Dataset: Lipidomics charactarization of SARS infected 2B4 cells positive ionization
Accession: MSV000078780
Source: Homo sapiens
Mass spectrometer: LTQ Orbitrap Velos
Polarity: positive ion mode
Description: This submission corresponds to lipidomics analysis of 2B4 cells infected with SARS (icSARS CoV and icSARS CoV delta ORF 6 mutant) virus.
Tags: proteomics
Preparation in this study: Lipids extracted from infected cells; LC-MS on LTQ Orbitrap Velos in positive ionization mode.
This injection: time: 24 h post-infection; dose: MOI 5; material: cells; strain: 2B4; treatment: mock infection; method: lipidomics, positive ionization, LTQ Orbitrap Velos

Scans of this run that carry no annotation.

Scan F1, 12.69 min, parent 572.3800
strong (>30%): 555.3825
medium (5-30%): 387.2683 512.3744 537.2464 542.3549 554.3595
weak (<5%): 286.0927 287.0863 326.1743 327.1962 328.1481 415.2560 516.2969 526.2884

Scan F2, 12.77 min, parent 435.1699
strong (>30%): 147.0797
medium (5-30%): 283.0506 359.1541 403.1436
weak (<5%): 119.0851 157.1006 267.0408 315.0768 323.1026 379.1648 435.1762

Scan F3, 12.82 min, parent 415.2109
strong (>30%): 119.0427 120.0243
medium (5-30%): 126.9817 132.9823 278.0710 295.0567 296.0557
weak (<5%): 91.0561 127.9909 134.0173 248.0323 277.0595 280.0927 398.1842

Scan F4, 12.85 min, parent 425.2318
strong (>30%): 119.0613
medium (5-30%): 133.0439 141.0221 151.0444 161.1052 187.0595 215.0468 233.0848 275.1324 291.1255 408.3396
weak (<5%): 91.0690 171.0735 407.2534

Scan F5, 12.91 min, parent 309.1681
strong (>30%): 249.0948 253.1218 267.0965 277.1902 291.1880
medium (5-30%): 133.0126 177.0760 221.0959 231.1091 241.0762 263.1982 265.1641 273.3069 281.1676

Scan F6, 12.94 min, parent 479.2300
strong (>30%): 461.1535 462.1884
medium (5-30%): 212.9825 227.0411 228.0800 405.1500 409.2420 419.2944 423.2178 433.2928 443.2462 470.5532 479.2237
weak (<5%): 463.0378

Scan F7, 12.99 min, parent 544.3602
strong (>30%): 496.2962 514.3112 526.3035 527.2845
medium (5-30%): 403.2248 471.2731 508.2802 509.2776 535.5887
weak (<5%): 345.1706 484.3383 498.2227 513.4205 527.9447

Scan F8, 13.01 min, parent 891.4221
strong (>30%): 831.6257 845.4761 856.5181 873.6162 874.4602
medium (5-30%): 631.5423 706.6221 802.3840 821.2254 828.4756 847.7413 855.5450 861.4398 872.4138

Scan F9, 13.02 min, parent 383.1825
strong (>30%): 119.0851
medium (5-30%): 133.0643 232.1324 233.1501 269.1269 277.1397 283.1237 313.1157 317.2071 319.2236 347.2184 383.1833
weak (<5%): 249.1457 365.2114

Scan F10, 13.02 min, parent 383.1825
strong (>30%): 119.0574 347.2216 365.2368
medium (5-30%): 187.1184 215.0916 233.1161 283.1301 313.1180 327.1624 337.2102 353.2166 355.2156 364.2866 366.2234

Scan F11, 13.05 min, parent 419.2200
strong (>30%): 135.0798
medium (5-30%): 345.2384 349.2693 402.3348
weak (<5%): 107.0488 233.1505 241.1213 267.1369 303.2279 325.1776 365.1831 383.1943 384.3242 385.3082

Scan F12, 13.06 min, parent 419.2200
strong (>30%): 134.9929 349.2360 363.1462 401.2411 402.3388
medium (5-30%): 107.0275 285.1214 325.1729 345.1848 373.1892 383.1821 384.3044 385.3266
weak (<5%): 337.2028

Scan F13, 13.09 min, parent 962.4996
strong (>30%): 493.2278 777.4264 945.3672
weak (<5%): 209.1230 325.2292 493.8887 737.4123 778.2250 927.4792

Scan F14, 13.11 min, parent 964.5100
strong (>30%): 494.2641 495.3797 778.4221 779.5156 947.5779
medium (5-30%): 209.1041 493.3033 777.4875 929.5383 946.4713
weak (<5%): 738.5639 739.4230 928.5765 935.0132

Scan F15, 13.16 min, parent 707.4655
strong (>30%): 647.4586 690.4669
medium (5-30%): 184.0227 689.5342
weak (<5%): 184.9939 648.4308 672.3534 677.2748

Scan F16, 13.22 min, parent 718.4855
strong (>30%): 183.9822 577.5288 701.4567
medium (5-30%): 683.4161 700.3855
weak (<5%): 185.0785 478.4699 655.4303 658.3875 672.3342 673.5012 674.4083 682.3135 709.9255

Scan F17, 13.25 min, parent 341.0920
strong (>30%): 285.1076 323.1809
medium (5-30%): 132.9965 173.0516 209.0645 281.1170 283.1173 284.1421 295.1780 296.1521 303.1752 305.1678 313.1428 322.2465

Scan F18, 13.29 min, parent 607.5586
strong (>30%): 551.3036 589.3375 590.3626
medium (5-30%): 352.1682 353.1794 395.1598 499.2804 513.2581 547.3101 561.2458 571.3714 572.3851 577.3605 591.3572

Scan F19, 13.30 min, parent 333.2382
strong (>30%): 233.1253 263.1432 315.2034
medium (5-30%): 151.0941 249.1345 251.1960 277.1068 287.1623 291.1490 297.2011 303.2339 305.1936 314.2381 316.2111

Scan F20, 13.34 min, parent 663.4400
strong (>30%): 603.4290 646.4592
medium (5-30%): 607.4117 633.2885 645.4701
weak (<5%): 235.1758 352.9204 551.3547 591.7232 604.3663 627.3422 628.4194 647.4952

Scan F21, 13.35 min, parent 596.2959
strong (>30%): 121.0279 213.0537 214.0569 409.1049 410.1082
medium (5-30%): 122.0313 501.1316 502.1344 503.1378
weak (<5%): 108.0438 411.1134 474.1381 520.9164 578.0107

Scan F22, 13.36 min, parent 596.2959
strong (>30%): 561.2961
medium (5-30%): 505.2679 578.2844 579.2635
weak (<5%): 227.0343 393.1573 409.1456 410.0667 411.2137 503.1205 523.2424 550.2570 566.1872 587.5458

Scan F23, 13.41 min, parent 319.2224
strong (>30%): 249.1180 301.1573
medium (5-30%): 221.1119 263.0701 291.1929
weak (<5%): 151.0291 167.0117 225.0194 237.1025 245.1387 262.1322 273.1703 283.1515 302.0031

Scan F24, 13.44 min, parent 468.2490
strong (>30%): 184.0407 450.3076 451.2309
weak (<5%): 227.2151 353.2914 379.2727 397.2622 398.2281 412.2538 449.4175 459.0727 459.7925

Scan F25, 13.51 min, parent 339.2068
strong (>30%): 283.1187
medium (5-30%): 239.0851 277.1707 295.1648 321.2083
weak (<5%): 221.2205 253.1122 265.2972 269.1302 279.2031 284.1861 293.1664 303.2098 311.2998

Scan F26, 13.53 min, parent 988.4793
strong (>30%): 493.2769 519.2548 803.3986 928.6876 971.5534
medium (5-30%): 569.3699 737.3989 927.9679 970.4716
weak (<5%): 209.1315 235.0393 804.1755 953.5795 972.4113

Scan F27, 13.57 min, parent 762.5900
strong (>30%): 184.0093 577.5273
medium (5-30%): 184.9896 186.0058 744.3419 745.4642
weak (<5%): 378.2242 385.2750 497.4618 498.4375 621.5136 719.4889 727.3699

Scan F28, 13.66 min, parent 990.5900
strong (>30%): 955.4556
medium (5-30%): 493.3339 777.4829 805.4840 973.5188
weak (<5%): 930.7140

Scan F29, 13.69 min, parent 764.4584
strong (>30%): 271.0168 729.3802
medium (5-30%): 156.9857 385.0410 704.5090 747.4946
weak (<5%): 229.0691 403.2185 499.2449 613.2446 623.5001 687.3502 730.0626 746.3924

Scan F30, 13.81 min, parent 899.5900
strong (>30%): 839.5850 882.5775
medium (5-30%): 838.7828
weak (<5%): 837.6213 840.2772 864.6384 883.4349
